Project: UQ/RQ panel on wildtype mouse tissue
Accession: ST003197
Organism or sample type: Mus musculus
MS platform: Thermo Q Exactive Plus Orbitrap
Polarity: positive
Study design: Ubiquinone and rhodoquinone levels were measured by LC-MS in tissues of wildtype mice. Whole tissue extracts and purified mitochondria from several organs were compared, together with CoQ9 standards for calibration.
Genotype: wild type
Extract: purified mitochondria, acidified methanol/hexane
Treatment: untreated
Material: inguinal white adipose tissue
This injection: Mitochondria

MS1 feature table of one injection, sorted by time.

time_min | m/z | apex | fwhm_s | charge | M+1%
4.03 | 703.5 | 2.6e4 | 6 | - | -
4.03 | 774.6 | 2.5e4 | 4 | - | -
4.03 | 787.6 | 2.2e4 | 4 | - | -
4.03 | 694.5 | 1.8e4 | 9 | - | -
4.03 | 725.5 | 1.7e4 | 17 | - | -
4.04 | 620.4 | 9.2e4 | 8 | - | -
4.04 | 610.5 | 4.5e4 | 5 | 1 | 49
4.04 | 700.6 | 3.2e4 | 6 | - | -
4.04 | 750.5 | 3.1e4 | 24 | - | -
4.04 | 768.6 | 2.7e4 | 20 | - | -
4.04 | 656.5 | 2.6e4 | 2 | - | -
4.04 | 776.6 | 2.5e4 | 11 | - | -
4.05 | 680.5 | 6.9e4 | 3 | - | -
4.05 | 716.5 | 4.5e4 | 6 | - | -
4.05 | 612.5 | 3.0e4 | 6 | - | -
4.05 | 629.5 | 2.5e4 | 4 | - | -
4.05 | 601.5 | 2.4e4 | 2 | - | -
4.06 | 634.5 | 8.8e4 | 7 | - | -
4.06 | 640.5 | 2.1e4 | 6 | - | -
4.06 | 938.5 | 2.0e4 | 10 | 1 | 58
4.06 | 839.5 | 1.6e4 | 11 | - | -
4.07 | 766.5 | 7.5e4 | 18 | - | -
4.07 | 658.5 | 4.6e4 | 6 | - | -
4.07 | 693.5 | 3.5e4 | 10 | - | -
4.07 | 603.4 | 3.3e4 | 6 | 1 | 57
4.07 | 674.5 | 2.2e4 | 7 | - | -
4.08 | 685.4 | 6.2e4 | 7 | - | -
4.08 | 796.6 | 5.9e4 | 3 | 1 | 50
4.08 | 614.5 | 5.2e4 | 8 | 1 | 55
4.08 | 700.6 | 4.0e4 | 2 | - | -
4.08 | 718.5 | 1.8e4 | 10 | - | -
4.08 | 646.4 | 1.8e4 | 4 | - | -
4.08 | 822.6 | 1.6e4 | 5 | - | -
4.08 | 770.6 | 1.6e4 | 6 | - | -
4.09 | 644.5 | 7.8e4 | 6 | - | -
4.09 | 686.5 | 6.2e4 | 7 | - | -
4.09 | 677.5 | 5.3e4 | 8 | - | -
4.09 | 619.5 | 5.3e4 | 5 | - | -
4.09 | 611.2 | 2.8e4 | 2 | 1 | 58
4.09 | 611.6 | 2.6e4 | 4 | - | -
4.09 | 654.5 | 2.1e4 | 7 | - | -
4.09 | 728.6 | 2.0e4 | 9 | - | -
4.09 | 775.6 | 1.8e4 | 11 | - | -
4.09 | 864.5 | 1.8e4 | 7 | 1 | 65
4.09 | 669.4 | 1.6e4 | 7 | - | -
4.10 | 817.5 | 9.1e4 | 8 | 1 | 49
4.10 | 840.5 | 7.2e4 | 10 | 1 | 64
4.10 | 610.6 | 6.6e4 | 5 | 1 | 48
4.10 | 601.5 | 3.6e4 | 3 | - | -
4.10 | 833.4 | 3.3e4 | 10 | - | -
4.10 | 629.5 | 3.1e4 | 3 | - | -
4.10 | 608.5 | 2.4e4 | 4 | 1 | 49
4.10 | 908.5 | 2.4e4 | 11 | 1 | 55
4.10 | 762.6 | 1.7e4 | 4 | 1 | 57
4.11 | 680.5 | 9.6e4 | 4 | - | -
4.11 | 688.5 | 7.3e4 | 12 | - | -
4.11 | 658.5 | 6.5e4 | 14 | - | -
4.11 | 604.0 | 4.5e4 | 3 | - | -
4.11 | 618.4 | 2.4e4 | 6 | - | -
4.11 | 638.6 | 1.7e4 | 5 | - | -
4.12 | 676.4 | 9.8e4 | 3 | - | -
4.12 | 602.4 | 8.9e4 | 2 | - | -
4.12 | 716.6 | 8.9e4 | 10 | - | -
4.12 | 906.6 | 6.7e4 | 9 | - | -
4.12 | 878.5 | 4.6e4 | 10 | - | -
4.12 | 913.6 | 4.3e4 | 2 | - | -
4.12 | 645.5 | 3.7e4 | 12 | - | -
4.12 | 703.5 | 2.7e4 | 9 | - | -
4.12 | 604.4 | 2.3e4 | 4 | - | -
4.12 | 721.5 | 2.2e4 | 3 | - | -
4.13 | 628.5 | 1.1e5 | 7 | - | -
4.13 | 600.5 | 6.2e4 | 9 | - | -
4.13 | 839.1 | 3.3e4 | 12 | - | -
4.13 | 787.6 | 2.4e4 | 6 | - | -
4.14 | 689.5 | 3.8e4 | 15 | - | -
4.14 | 643.5 | 3.8e4 | 7 | - | -
4.14 | 626.5 | 3.0e4 | 6 | - | -
4.14 | 657.5 | 1.8e4 | 4 | - | -
4.14 | 605.5 | 1.7e4 | 9 | - | -
4.14 | 727.5 | 1.6e4 | 6 | - | -
4.14 | 691.5 | 1.6e4 | 6 | - | -
4.15 | 677.5 | 9.4e4 | 4 | - | -
4.15 | 685.4 | 8.8e4 | 5 | - | -
4.15 | 610.6 | 7.0e4 | 9 | - | -
4.15 | 633.0 | 6.7e4 | 4 | - | -
4.15 | 606.5 | 6.7e4 | 9 | - | -
4.15 | 640.5 | 4.3e4 | 6 | 1 | 30
4.15 | 907.6 | 4.0e4 | 10 | - | -
4.15 | 694.5 | 3.6e4 | 10 | 1 | 28
4.15 | 659.5 | 3.2e4 | 10 | - | -
4.15 | 884.7 | 3.2e4 | 6 | - | -
4.15 | 737.5 | 2.7e4 | 15 | - | -
4.15 | 879.5 | 2.5e4 | 7 | - | -
4.15 | 798.5 | 2.0e4 | 6 | - | -
4.15 | 853.6 | 1.9e4 | 14 | - | -
4.15 | 795.5 | 1.9e4 | 15 | - | -
4.16 | 870.5 | 1.2e5 | 2 | 1 | 55
4.16 | 635.5 | 6.7e4 | 14 | - | -
4.16 | 723.0 | 4.9e4 | 12 | - | -
4.16 | 949.7 | 2.8e4 | 3 | - | -
